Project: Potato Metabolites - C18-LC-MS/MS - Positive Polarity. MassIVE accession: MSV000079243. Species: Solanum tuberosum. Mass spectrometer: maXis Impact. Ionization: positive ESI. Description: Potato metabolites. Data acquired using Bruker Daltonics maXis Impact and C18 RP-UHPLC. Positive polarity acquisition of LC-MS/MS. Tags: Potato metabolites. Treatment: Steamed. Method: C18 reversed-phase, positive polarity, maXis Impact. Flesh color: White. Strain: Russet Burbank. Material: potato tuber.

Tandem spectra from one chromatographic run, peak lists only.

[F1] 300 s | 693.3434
163.037 (7%)
220.095 (10%)
222.111 (66%)
223.113 (8%)
291.166 (7%)
293.183 (34%)
294.185 (7%)
455.214 (3%)
511.286 (3%)
529.294 (7%)
530.299 (3%)
531.313 (19%)
532.315 (5%)
691.327 (7%)
693.342 (100%)

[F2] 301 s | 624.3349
136.074 (13%)
393.967 (5%)
455.982 (5%)
475.990 (5%)
477.984 (8%)
540.000 (16%)
558.013 (6%)
622.023 (100%)

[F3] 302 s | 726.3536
120.076 (19%)
129.100 (100%)
130.047 (35%)
131.046 (21%)
147.073 (69%)
183.147 (24%)
185.161 (67%)
213.153 (27%)
244.126 (19%)
246.141 (20%)
320.187 (25%)
326.166 (32%)
334.184 (23%)
376.730 (28%)
448.240 (34%)
448.745 (24%)
491.254 (33%)
502.293 (23%)
570.315 (75%)
571.320 (31%)
590.315 (29%)
683.331 (24%)

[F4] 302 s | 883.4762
129.098 (6%)
177.052 (4%)
187.070 (10%)
200.135 (4%)
244.090 (5%)
260.191 (10%)
271.056 (13%)
283.097 (10%)
301.109 (10%)
302.110 (4%)
369.168 (4%)
373.277 (6%)
397.166 (10%)
466.189 (4%)
487.314 (5%)
511.207 (17%)
512.208 (7%)
624.289 (21%)
625.291 (7%)
732.369 (4%)
866.479 (4%)
883.475 (100%)

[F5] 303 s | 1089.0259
101.070 (8%)
129.099 (14%)
142.083 (13%)
177.053 (11%)
185.162 (8%)
213.155 (9%)
374.196 (12%)
399.280 (9%)
401.206 (8%)
570.313 (12%)
583.802 (9%)
792.436 (16%)
792.940 (9%)
814.418 (11%)
865.333 (8%)
865.468 (91%)
865.964 (100%)
866.467 (68%)
866.963 (28%)
867.473 (9%)
870.475 (8%)
1086.536 (10%)

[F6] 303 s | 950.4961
142.082 (8%)
147.041 (19%)
177.052 (100%)
178.056 (16%)
197.089 (11%)
215.099 (23%)
268.128 (11%)
286.136 (18%)
301.069 (9%)
331.080 (11%)
339.100 (11%)
369.169 (14%)
387.180 (12%)
452.210 (27%)
470.220 (37%)
471.221 (12%)
485.158 (18%)
488.230 (8%)
583.299 (18%)
650.340 (8%)
919.957 (10%)
950.494 (49%)

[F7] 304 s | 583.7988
120.080 (6%)
123.043 (7%)
124.044 (5%)
129.101 (17%)
136.075 (7%)
142.082 (6%)
145.031 (7%)
160.099 (5%)
163.038 (9%)
165.052 (14%)
177.053 (14%)
183.147 (6%)
213.160 (6%)
222.110 (100%)
223.114 (19%)
236.122 (9%)
261.119 (5%)
293.182 (16%)
383.214 (6%)
457.727 (10%)
458.230 (8%)
583.797 (31%)

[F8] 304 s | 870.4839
86.099 (12%)
129.100 (32%)
133.062 (12%)
147.074 (17%)
159.106 (14%)
177.055 (41%)
185.163 (26%)
213.161 (12%)
228.128 (13%)
246.150 (12%)
441.258 (12%)
480.199 (14%)
481.195 (12%)
498.214 (15%)
593.284 (23%)
594.288 (12%)
618.777 (12%)
651.825 (13%)
715.864 (12%)
866.472 (33%)
866.969 (34%)
870.483 (100%)

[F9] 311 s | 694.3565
123.044 (5%)
165.054 (4%)
221.127 (5%)
222.113 (88%)
223.115 (10%)
293.186 (24%)
294.188 (4%)
457.730 (5%)
458.229 (5%)
493.265 (9%)
493.768 (7%)
612.329 (5%)
694.356 (100%)

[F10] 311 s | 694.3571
123.044 (5%)
165.055 (4%)
221.129 (4%)
222.113 (86%)
223.115 (15%)
293.186 (25%)
294.188 (4%)
457.728 (6%)
458.231 (5%)
493.268 (10%)
493.770 (5%)
531.318 (4%)
694.356 (100%)

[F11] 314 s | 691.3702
123.042 (10%)
129.103 (7%)
163.038 (8%)
167.081 (12%)
173.127 (20%)
183.112 (11%)
185.092 (12%)
201.122 (25%)
222.112 (100%)
223.114 (14%)
233.094 (30%)
261.089 (29%)
293.184 (32%)
294.187 (7%)
314.151 (7%)
360.157 (18%)
425.183 (17%)
443.194 (18%)
444.195 (9%)
461.207 (9%)
493.263 (10%)
542.262 (14%)

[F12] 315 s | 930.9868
129.101 (12%)
186.120 (9%)
212.102 (18%)
217.133 (14%)
219.131 (14%)
245.127 (16%)
268.127 (10%)
281.121 (9%)
299.136 (18%)
380.190 (11%)
398.196 (9%)
415.188 (10%)
616.328 (45%)
617.330 (18%)
729.875 (8%)
807.933 (9%)
821.917 (12%)
822.420 (10%)
865.436 (11%)
922.984 (8%)
928.978 (11%)
930.987 (100%)

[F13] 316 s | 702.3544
129.100 (46%)
130.047 (22%)
147.074 (48%)
183.147 (79%)
185.054 (24%)
201.120 (18%)
202.081 (26%)
211.142 (31%)
213.049 (19%)
230.075 (96%)
246.143 (30%)
276.168 (26%)
326.167 (100%)
327.127 (37%)
327.169 (21%)
440.209 (17%)
491.257 (22%)
502.294 (26%)
555.232 (18%)
587.821 (58%)
588.322 (31%)
590.324 (18%)

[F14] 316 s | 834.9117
120.080 (53%)
129.101 (39%)
136.074 (22%)
165.101 (26%)
173.126 (100%)
175.116 (30%)
186.083 (23%)
201.119 (78%)
221.100 (22%)
249.098 (33%)
249.120 (24%)
276.132 (65%)
277.117 (65%)
347.166 (33%)
348.190 (31%)
372.187 (24%)
390.196 (25%)
519.234 (31%)
547.277 (24%)
704.320 (24%)
734.863 (30%)
763.864 (30%)

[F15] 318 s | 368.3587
100.111 (100%)
101.114 (9%)
126.126 (14%)
278.246 (7%)
323.300 (7%)
368.358 (56%)

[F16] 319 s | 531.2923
102.090 (26%)
110.072 (29%)
120.078 (40%)
129.101 (100%)
132.102 (21%)
136.073 (43%)
155.081 (19%)
159.088 (27%)
163.032 (19%)
169.129 (43%)
173.125 (29%)
185.162 (19%)
201.117 (26%)
202.122 (19%)
217.130 (23%)
222.113 (30%)
231.170 (20%)
235.107 (32%)
281.115 (25%)
293.181 (21%)
373.176 (22%)
427.230 (27%)

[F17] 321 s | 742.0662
129.101 (6%)
157.096 (6%)
169.133 (8%)
183.149 (8%)
185.092 (5%)
186.123 (5%)
197.128 (8%)
203.064 (6%)
211.142 (6%)
254.159 (9%)
274.103 (5%)
300.117 (13%)
371.154 (8%)
425.238 (9%)
454.190 (8%)
472.202 (8%)
472.285 (100%)
473.288 (27%)
704.034 (7%)
704.367 (7%)
704.705 (5%)
742.063 (21%)

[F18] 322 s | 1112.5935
129.101 (7%)
136.076 (8%)
211.141 (7%)
254.163 (8%)
300.113 (11%)
369.186 (8%)
371.156 (10%)
425.259 (8%)
426.271 (9%)
443.278 (30%)
472.205 (10%)
472.286 (100%)
473.287 (19%)
474.291 (7%)
539.288 (7%)
568.266 (8%)
1108.565 (8%)
1109.053 (13%)
1110.035 (7%)
1110.081 (8%)
1110.574 (12%)
1112.593 (83%)

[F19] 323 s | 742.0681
129.101 (13%)
159.092 (8%)
169.132 (8%)
185.093 (8%)
195.107 (8%)
197.128 (10%)
211.142 (12%)
237.138 (12%)
254.156 (7%)
300.119 (10%)
371.156 (7%)
425.239 (10%)
454.193 (10%)
455.257 (7%)
472.286 (100%)
473.291 (24%)
474.294 (8%)
567.281 (7%)
585.276 (7%)
704.367 (7%)
704.706 (7%)
742.072 (14%)

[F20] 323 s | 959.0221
129.100 (43%)
159.087 (22%)
183.148 (27%)
185.124 (20%)
185.166 (21%)
204.087 (36%)
240.132 (22%)
261.124 (21%)
268.129 (49%)
286.141 (43%)
326.169 (41%)
369.175 (23%)
370.187 (25%)
377.177 (22%)
383.719 (21%)
387.194 (20%)
452.211 (28%)
455.231 (20%)
470.220 (65%)
583.304 (27%)
935.675 (19%)
959.021 (100%)

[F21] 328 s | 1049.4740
110.065 (2%)
129.054 (2%)
136.073 (2%)
159.090 (2%)
175.101 (2%)
188.070 (2%)
205.092 (2%)
221.100 (3%)
249.098 (3%)
273.121 (3%)
301.114 (2%)
318.145 (2%)
344.174 (2%)
429.299 (2%)
430.294 (2%)
435.160 (2%)
661.302 (2%)
1038.656 (2%)
1047.641 (2%)
1047.660 (2%)
1047.902 (2%)
1049.473 (100%)

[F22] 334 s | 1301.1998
145.046 (39%)
159.091 (23%)
183.146 (25%)
187.071 (25%)
204.086 (22%)
261.122 (21%)
284.123 (32%)
654.306 (20%)
1055.469 (22%)
1171.112 (21%)
1202.642 (26%)
1238.505 (35%)
1239.499 (28%)
1243.227 (25%)
1275.601 (25%)
1275.850 (28%)
1276.200 (29%)
1294.510 (21%)
1295.521 (26%)
1298.219 (21%)
1299.688 (21%)
1301.205 (100%)

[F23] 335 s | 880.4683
86.099 (4%)
91.051 (2%)
102.052 (3%)
126.055 (3%)
129.102 (4%)
136.076 (7%)
204.082 (2%)
240.101 (2%)
305.181 (2%)
311.169 (2%)
325.119 (3%)
585.291 (2%)
658.356 (2%)
737.383 (3%)
790.414 (2%)
866.459 (3%)
876.464 (5%)
877.463 (5%)
877.964 (3%)
878.466 (8%)
878.700 (2%)
880.468 (100%)

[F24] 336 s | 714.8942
129.101 (25%)
136.075 (20%)
169.098 (13%)
169.132 (18%)
185.091 (13%)
197.130 (21%)
199.112 (14%)
211.145 (17%)
229.114 (16%)
270.108 (14%)
298.175 (12%)
300.118 (18%)
314.144 (14%)
328.184 (15%)
379.211 (19%)
400.246 (16%)
472.203 (13%)
547.824 (14%)
552.830 (100%)
553.330 (89%)
553.835 (49%)
567.281 (15%)

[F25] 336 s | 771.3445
145.077 (10%)
159.091 (74%)
169.076 (23%)
170.059 (22%)
171.092 (32%)
181.096 (15%)
187.085 (17%)
188.070 (10%)
204.112 (24%)
209.090 (23%)
215.081 (33%)
217.098 (10%)
287.140 (8%)
314.148 (48%)
315.151 (9%)
316.164 (28%)
359.169 (22%)
360.154 (100%)
361.156 (18%)
395.172 (41%)
396.174 (8%)
771.349 (17%)

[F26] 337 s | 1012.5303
183.150 (10%)
211.144 (12%)
214.118 (17%)
244.092 (17%)
326.171 (35%)
343.161 (11%)
358.134 (13%)
397.244 (9%)
425.239 (20%)
440.213 (9%)
457.202 (25%)
539.282 (10%)
556.332 (69%)
557.335 (22%)
667.338 (19%)
782.370 (35%)
783.368 (10%)
864.400 (15%)
881.434 (50%)
882.440 (21%)
1010.452 (12%)
1012.529 (100%)

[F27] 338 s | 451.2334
85.030 (4%)
129.053 (5%)
159.091 (5%)
253.195 (15%)
254.198 (4%)
271.207 (8%)
396.326 (11%)
414.336 (100%)
415.339 (33%)
416.341 (6%)

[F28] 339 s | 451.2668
85.029 (5%)
129.054 (6%)
157.101 (4%)
253.195 (13%)
271.205 (8%)
396.326 (8%)
414.337 (100%)
415.339 (30%)
416.342 (6%)

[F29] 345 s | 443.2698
398.342 (100%)
399.345 (27%)

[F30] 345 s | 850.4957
850.497 (100%)

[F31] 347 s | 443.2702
129.054 (5%)
398.341 (100%)
399.344 (36%)
400.348 (6%)

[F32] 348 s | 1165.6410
852.509 (100%)
853.512 (51%)
854.515 (14%)

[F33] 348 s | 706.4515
704.435 (2%)
706.452 (100%)

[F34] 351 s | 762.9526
86.096 (29%)
141.102 (24%)
169.098 (39%)
173.128 (74%)
187.144 (48%)
201.122 (23%)
215.138 (32%)
245.184 (45%)
252.134 (100%)
253.137 (22%)
270.144 (76%)
355.232 (13%)
365.217 (23%)
381.312 (17%)
383.229 (16%)
514.322 (54%)
515.329 (18%)
631.858 (31%)
632.360 (15%)
640.863 (20%)
688.403 (15%)
688.900 (17%)

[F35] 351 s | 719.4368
86.102 (29%)
120.080 (47%)
129.101 (74%)
136.077 (36%)
138.085 (30%)
147.067 (38%)
187.143 (100%)
213.171 (40%)
215.139 (39%)
224.139 (28%)
245.146 (29%)
245.188 (60%)
252.134 (36%)
253.118 (39%)
253.195 (30%)
271.206 (37%)
328.151 (35%)
354.132 (36%)
462.203 (40%)
589.333 (29%)
597.839 (30%)
628.689 (33%)

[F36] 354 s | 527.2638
110.071 (49%)
120.080 (100%)
121.084 (12%)
129.103 (9%)
166.086 (41%)
173.127 (33%)
174.130 (5%)
201.122 (6%)
217.133 (33%)
218.136 (9%)
237.133 (7%)
245.128 (15%)
253.094 (24%)
338.182 (16%)
354.651 (10%)
368.120 (13%)
385.146 (6%)
414.188 (9%)
422.203 (6%)
453.209 (6%)
514.244 (6%)
522.263 (6%)

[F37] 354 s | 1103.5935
126.056 (2%)
129.101 (3%)
143.116 (2%)
169.133 (3%)
186.124 (3%)
197.129 (3%)
204.081 (3%)
249.095 (2%)
287.173 (3%)
310.205 (2%)
343.166 (2%)
425.237 (4%)
426.246 (4%)
524.312 (3%)
567.366 (4%)
644.314 (2%)
790.896 (3%)
866.466 (2%)
1081.083 (2%)
1094.089 (5%)
1094.598 (3%)
1103.593 (100%)

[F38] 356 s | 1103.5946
96.049 (6%)
116.070 (5%)
117.059 (5%)
120.085 (7%)
129.101 (13%)
138.056 (6%)
163.062 (5%)
169.068 (8%)
186.121 (6%)
203.082 (5%)
204.086 (6%)
300.126 (6%)
312.128 (5%)
472.198 (7%)
579.191 (5%)
832.404 (5%)
1038.523 (7%)
1096.103 (6%)
1099.530 (8%)
1099.579 (7%)
1101.507 (6%)
1103.596 (100%)

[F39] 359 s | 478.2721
111.044 (7%)
129.054 (16%)
380.330 (5%)
398.342 (100%)
399.344 (32%)

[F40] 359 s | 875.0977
129.103 (39%)
136.075 (49%)
148.059 (31%)
186.088 (36%)
241.080 (76%)
251.158 (25%)
259.090 (100%)
299.170 (31%)
315.126 (27%)
388.140 (29%)
406.146 (37%)
407.160 (26%)
591.229 (33%)
696.328 (41%)
696.835 (30%)
704.304 (27%)
723.859 (32%)
761.850 (40%)
818.398 (50%)
818.893 (29%)
867.933 (36%)
868.429 (44%)

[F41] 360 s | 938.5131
189.075 (1%)
894.520 (8%)
895.520 (5%)
896.525 (1%)
938.512 (100%)

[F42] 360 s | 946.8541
86.097 (9%)
129.101 (7%)
169.134 (15%)
170.133 (7%)
197.128 (15%)
201.131 (9%)
287.170 (9%)
300.123 (9%)
310.213 (9%)
425.238 (16%)
750.425 (9%)
785.424 (8%)
821.970 (9%)
822.485 (8%)
835.963 (10%)
836.459 (11%)
836.966 (9%)
934.537 (7%)
941.175 (13%)
942.528 (13%)
943.516 (7%)
946.850 (100%)

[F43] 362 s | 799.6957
86.094 (17%)
87.042 (16%)
120.082 (33%)
136.077 (27%)
185.164 (100%)
186.165 (24%)
199.107 (54%)
201.122 (17%)
209.093 (18%)
213.160 (97%)
227.102 (58%)
229.121 (21%)
326.170 (43%)
326.243 (29%)
357.171 (18%)
368.187 (17%)
399.260 (22%)
514.374 (60%)
689.360 (18%)
714.081 (16%)
718.636 (22%)
746.657 (28%)

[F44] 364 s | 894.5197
86.095 (4%)
110.066 (3%)
116.069 (7%)
117.105 (3%)
120.081 (6%)
129.099 (6%)
136.074 (6%)
143.124 (4%)
217.135 (4%)
218.148 (6%)
245.130 (4%)
246.145 (3%)
282.105 (3%)
316.180 (3%)
357.178 (3%)
588.265 (3%)
636.340 (3%)
656.230 (3%)
659.350 (3%)
778.848 (3%)
890.804 (3%)
894.521 (100%)

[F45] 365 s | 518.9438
84.082 (39%)
120.082 (97%)
121.086 (15%)
129.100 (100%)
185.056 (17%)
201.123 (24%)
209.093 (22%)
217.133 (55%)
218.148 (53%)
219.149 (44%)
220.156 (18%)
226.117 (22%)
233.166 (24%)
235.104 (18%)
244.130 (18%)
245.129 (50%)
247.145 (33%)
344.197 (33%)
359.156 (21%)
456.165 (25%)
474.179 (50%)
478.304 (14%)

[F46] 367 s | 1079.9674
86.095 (19%)
116.070 (69%)
120.079 (27%)
129.101 (17%)
131.083 (25%)
136.076 (21%)
143.121 (28%)
157.098 (15%)
159.079 (19%)
185.095 (21%)
187.144 (59%)
199.141 (23%)
215.135 (15%)
217.135 (31%)
254.154 (16%)
263.139 (16%)
396.272 (28%)
1051.232 (15%)
1051.460 (16%)
1075.777 (16%)
1075.955 (18%)
1079.959 (100%)

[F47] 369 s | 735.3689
86.101 (43%)
120.081 (82%)
129.102 (33%)
136.075 (29%)
183.153 (20%)
216.094 (21%)
217.132 (81%)
218.134 (28%)
219.150 (20%)
227.102 (20%)
241.148 (20%)
245.129 (100%)
265.153 (33%)
266.152 (30%)
344.196 (58%)
413.165 (20%)
509.270 (20%)
510.277 (21%)
515.765 (23%)
529.763 (21%)
622.026 (28%)
701.303 (29%)

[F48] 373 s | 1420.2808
86.097 (18%)
87.055 (11%)
116.071 (17%)
185.092 (20%)
204.089 (13%)
215.146 (11%)
217.131 (20%)
245.126 (21%)
263.139 (11%)
360.193 (10%)
447.228 (11%)
1124.633 (11%)
1238.235 (12%)
1286.555 (11%)
1380.436 (11%)
1382.565 (14%)
1405.598 (12%)
1408.310 (15%)
1414.302 (17%)
1414.592 (11%)
1417.428 (11%)
1420.280 (100%)

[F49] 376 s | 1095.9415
120.082 (23%)
129.102 (21%)
229.119 (25%)
247.129 (13%)
258.107 (22%)
276.134 (21%)
355.161 (14%)
357.177 (14%)
375.187 (33%)
405.174 (12%)
518.261 (15%)
522.256 (17%)
584.342 (27%)
635.344 (17%)
763.423 (13%)
763.923 (17%)
821.955 (100%)
822.457 (91%)
822.957 (55%)
909.505 (14%)
1008.566 (20%)
1009.567 (20%)

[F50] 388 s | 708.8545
101.072 (25%)
118.086 (23%)
120.082 (67%)
165.102 (22%)
183.113 (38%)
216.098 (48%)
226.082 (25%)
229.118 (100%)
230.118 (35%)
241.080 (24%)
244.092 (66%)
258.109 (43%)
276.133 (55%)
326.172 (78%)
357.177 (48%)
358.135 (39%)
375.185 (22%)
405.175 (26%)
425.240 (22%)
440.214 (37%)
522.254 (24%)
538.323 (24%)

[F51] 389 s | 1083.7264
86.097 (23%)
116.069 (100%)
120.082 (11%)
131.083 (11%)
136.076 (22%)
143.114 (18%)
159.087 (9%)
163.059 (9%)
169.136 (13%)
177.108 (9%)
181.134 (10%)
184.096 (9%)
187.143 (29%)
199.145 (12%)
199.178 (9%)
229.155 (21%)
230.155 (9%)
237.123 (18%)
272.155 (11%)
1043.984 (9%)
1050.202 (9%)
1083.723 (21%)

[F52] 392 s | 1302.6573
163.058 (19%)
326.175 (37%)
425.236 (37%)
538.332 (19%)
551.244 (28%)
569.259 (35%)
570.255 (20%)
650.309 (30%)
651.299 (24%)
668.320 (76%)
669.325 (25%)
764.386 (21%)
781.407 (63%)
782.409 (31%)
928.473 (34%)
929.481 (25%)
1057.540 (24%)
1059.578 (22%)
1132.975 (21%)
1185.583 (35%)
1186.574 (28%)
1302.650 (100%)

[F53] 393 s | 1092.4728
86.095 (28%)
101.076 (12%)
116.071 (100%)
120.082 (23%)
136.075 (20%)
143.119 (36%)
159.077 (19%)
171.114 (13%)
175.067 (17%)
177.097 (19%)
187.143 (17%)
197.129 (17%)
201.122 (12%)
227.150 (17%)
229.153 (38%)
237.123 (17%)
1011.462 (14%)
1056.024 (16%)
1076.228 (12%)
1088.460 (14%)
1090.255 (13%)
1092.468 (25%)

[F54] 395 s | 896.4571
86.097 (40%)
120.080 (81%)
213.157 (43%)
229.118 (75%)
258.110 (80%)
276.133 (68%)
303.172 (46%)
326.169 (85%)
357.175 (100%)
375.187 (50%)
405.176 (66%)
425.239 (45%)
502.237 (53%)
511.242 (45%)
520.252 (43%)
522.252 (59%)
529.259 (69%)
530.253 (40%)
560.781 (35%)
635.333 (51%)
648.297 (49%)
678.305 (72%)

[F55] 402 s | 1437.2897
86.095 (29%)
116.069 (57%)
120.081 (18%)
123.055 (19%)
170.090 (18%)
229.155 (28%)
230.157 (15%)
272.163 (15%)
310.213 (17%)
1184.849 (17%)
1305.142 (17%)
1333.811 (15%)
1382.018 (18%)
1397.924 (23%)
1398.615 (18%)
1398.638 (19%)
1399.288 (25%)
1400.617 (16%)
1427.983 (16%)
1430.661 (37%)
1431.945 (22%)
1437.294 (100%)

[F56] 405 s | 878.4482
84.064 (4%)
84.084 (4%)
86.098 (4%)
103.053 (3%)
129.066 (3%)
129.104 (6%)
176.106 (4%)
195.087 (3%)
243.157 (3%)
256.121 (3%)
258.146 (4%)
312.143 (3%)
329.173 (4%)
408.286 (4%)
644.020 (4%)
688.705 (4%)
697.367 (3%)
721.405 (4%)
764.393 (3%)
796.161 (4%)
845.956 (3%)
878.454 (100%)

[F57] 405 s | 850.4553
84.088 (50%)
116.070 (100%)
120.079 (95%)
126.061 (46%)
131.093 (41%)
136.081 (86%)
138.052 (46%)
162.136 (50%)
165.108 (41%)
186.129 (43%)
187.159 (40%)
203.062 (56%)
216.109 (41%)
241.084 (46%)
256.150 (46%)
284.198 (43%)
527.270 (57%)
533.272 (43%)
788.767 (51%)
810.956 (50%)
830.402 (41%)
848.549 (47%)

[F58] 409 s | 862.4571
86.098 (2%)
120.082 (3%)
129.102 (3%)
137.077 (2%)
175.069 (2%)
177.056 (2%)
177.101 (2%)
187.137 (2%)
201.120 (2%)
216.135 (3%)
251.104 (2%)
252.125 (2%)
292.144 (2%)
355.170 (3%)
426.181 (2%)
490.773 (2%)
558.759 (2%)
559.356 (3%)
682.069 (2%)
801.354 (2%)
860.459 (3%)
862.457 (100%)

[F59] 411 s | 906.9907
118.088 (27%)
120.080 (100%)
165.103 (28%)
185.127 (41%)
211.144 (27%)
212.098 (27%)
229.116 (57%)
230.118 (29%)
241.080 (25%)
247.129 (35%)
258.109 (44%)
276.133 (76%)
277.138 (44%)
298.209 (66%)
326.168 (34%)
357.175 (41%)
369.284 (25%)
375.188 (47%)
405.176 (31%)
522.259 (41%)
635.332 (27%)
754.411 (41%)

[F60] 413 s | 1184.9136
147.111 (24%)
228.133 (28%)
246.092 (22%)
297.121 (22%)
373.281 (29%)
474.332 (26%)
475.325 (23%)
542.256 (31%)
627.348 (26%)
638.316 (31%)
655.342 (65%)
660.389 (100%)
661.389 (27%)
739.366 (20%)
756.385 (29%)
759.465 (39%)
887.517 (70%)
888.525 (39%)
986.586 (86%)
987.588 (32%)
1099.666 (42%)
1100.683 (25%)

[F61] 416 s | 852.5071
100.042 (14%)
102.074 (14%)
109.083 (15%)
109.102 (14%)
110.072 (16%)
116.073 (18%)
120.079 (14%)
129.106 (12%)
136.070 (22%)
175.119 (12%)
187.140 (16%)
203.048 (12%)
226.161 (12%)
355.183 (13%)
475.039 (12%)
489.270 (12%)
630.235 (12%)
770.761 (11%)
808.103 (12%)
850.494 (14%)
850.817 (23%)
852.511 (100%)

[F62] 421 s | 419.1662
92.058 (10%)
98.975 (10%)
112.117 (8%)
119.049 (100%)
120.049 (6%)
120.080 (20%)
129.051 (10%)
138.066 (9%)
139.981 (7%)
142.949 (6%)
160.974 (6%)
193.067 (8%)
199.072 (8%)
202.105 (7%)
217.001 (6%)
262.828 (7%)
272.975 (10%)
283.114 (13%)
288.154 (6%)
304.176 (6%)
326.189 (6%)
383.069 (8%)

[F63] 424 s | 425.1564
84.048 (10%)
84.081 (16%)
94.077 (13%)
120.080 (15%)
121.073 (10%)
125.983 (9%)
129.103 (9%)
136.074 (14%)
145.025 (15%)
152.145 (10%)
153.104 (9%)
169.141 (11%)
199.853 (11%)
213.007 (9%)
237.118 (9%)
243.176 (11%)
254.114 (11%)
285.151 (11%)
308.209 (11%)
361.178 (10%)
398.281 (9%)
425.157 (100%)
